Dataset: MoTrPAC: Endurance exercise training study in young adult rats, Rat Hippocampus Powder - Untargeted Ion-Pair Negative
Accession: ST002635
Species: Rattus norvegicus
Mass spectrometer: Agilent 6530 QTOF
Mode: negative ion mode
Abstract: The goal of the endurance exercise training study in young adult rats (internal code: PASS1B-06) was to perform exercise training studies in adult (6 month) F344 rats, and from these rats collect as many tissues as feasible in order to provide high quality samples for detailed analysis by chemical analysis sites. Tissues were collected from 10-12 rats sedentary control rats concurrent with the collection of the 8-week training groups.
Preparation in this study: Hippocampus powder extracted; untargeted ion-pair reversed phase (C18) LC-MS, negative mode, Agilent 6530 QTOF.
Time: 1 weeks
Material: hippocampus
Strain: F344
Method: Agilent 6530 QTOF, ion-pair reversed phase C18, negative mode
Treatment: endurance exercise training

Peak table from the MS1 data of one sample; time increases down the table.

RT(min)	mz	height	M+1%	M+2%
10.79	1127.201	1.4e3	-	-
10.79	427.023	1.1e3	-	-
10.79	1096.583	1.1e3	50	-
10.79	1094.090	1.0e3	-	-
10.79	826.012	1.0e3	-	-
10.81	707.078	4.0e3	-	-
10.81	1192.090	3.7e3	38	19
10.81	1006.165	3.1e3	35	-
10.81	1028.147	2.9e3	-	-
10.81	432.126	1.7e3	-	-
10.81	729.059	1.6e3	-	-
10.81	914.985	1.5e3	-	-
10.81	1050.127	1.4e3	89	-
10.83	755.075	2.5e3	30	-
10.83	638.030	2.5e3	23	-
10.83	342.044	1.9e3	-	-
10.83	1170.106	1.5e3	-	-
10.83	879.969	1.4e3	44	-
10.83	775.178	1.3e3	-	-
10.83	865.014	1.2e3	-	-
10.83	240.052	1.1e3	-	-
10.83	901.953	9.5e2	-	-
10.83	882.979	9.4e2	-	-
10.84	893.003	4.0e3	31	-
10.84	827.058	1.7e3	-	-
10.84	777.056	1.0e3	-	-
10.86	419.988	1.9e3	40	-
10.86	1087.132	1.8e3	37	-
10.86	558.899	1.6e3	-	-
10.86	776.110	1.5e3	40	-
10.88	1050.940	2.0e3	46	-
10.88	603.956	1.9e3	-	-
10.88	587.977	1.3e3	34	-
10.89	1078.928	3.1e3	39	22
10.89	1100.911	2.1e3	-	-
10.89	625.939	1.6e3	-	-
10.89	561.907	1.6e3	-	-
10.89	1068.903	1.2e3	-	-
10.91	612.948	3.5e3	20	16
10.91	1065.896	2.1e3	44	-
10.91	739.202	1.4e3	-	-
10.91	728.152	1.4e3	-	-
10.91	621.925	1.2e3	-	-
10.91	1087.877	1.2e3	48	-
10.91	788.047	9.7e2	-	-
10.93	549.952	2.8e3	16	-
10.93	1122.894	9.6e2	-	-
10.93	873.021	9.4e2	-	-
10.94	768.178	1.0e3	-	-
10.94	889.859	9.7e2	-	-
10.96	674.028	1.8e3	-	-
10.96	719.908	1.5e3	-	-
10.96	634.929	1.5e3	-	-
10.96	804.886	1.4e3	-	-
10.96	768.185	1.3e3	-	-
11.04	662.215	9.7e2	-	-
11.06	449.105	1.2e3	-	-
11.08	663.047	1.2e3	-	-
11.19	178.978	2.9e3	-	-
11.19	130.993	1.3e3	-	-
11.21	194.989	3.2e3	-	-
11.21	443.182	2.3e3	-	-
11.23	84.991	2.5e3	-	-
11.23	241.011	1.6e3	-	-
11.23	459.195	1.5e3	-	-
11.23	395.150	1.5e3	-	-
11.23	116.929	1.3e3	-	-
11.23	945.134	9.7e2	-	-
11.24	1146.068	4.2e3	44	-
11.26	112.986	2.3e3	-	-
11.26	1127.096	2.2e3	-	-
11.26	1168.050	1.5e3	34	24
11.26	377.190	1.4e3	30	-
11.26	535.083	1.1e3	-	-
11.28	1082.166	2.3e3	66	-
11.28	115.921	1.8e3	-	-
11.28	1122.090	1.0e3	-	-
11.28	1109.125	1.0e3	78	-
11.28	1131.106	9.8e2	70	-
11.29	1093.663	1.2e3	-	-
11.29	1129.092	1.0e3	-	-
11.29	1104.151	9.5e2	89	-
11.31	132.924	3.1e3	-	-
11.31	838.127	1.7e3	-	-
11.31	1149.074	9.9e2	-	-
11.34	940.620	1.1e3	62	-
11.34	1106.277	1.0e3	70	-
11.36	982.023	2.3e3	-	-
11.36	892.070	1.6e3	-	-
11.36	999.317	1.6e3	48	-
11.38	59.014	2.7e3	-	-
11.38	930.025	1.7e3	-	-
11.38	908.046	1.2e3	-	-
11.39	886.059	1.2e3	-	-
11.44	131.945	1.6e3	-	-
11.46	100.934	1.6e3	-	-
11.47	830.100	3.6e3	32	-
11.47	915.074	1.2e3	-	-
11.47	913.915	1.1e3	-	-
11.49	937.055	9.8e2	-	-
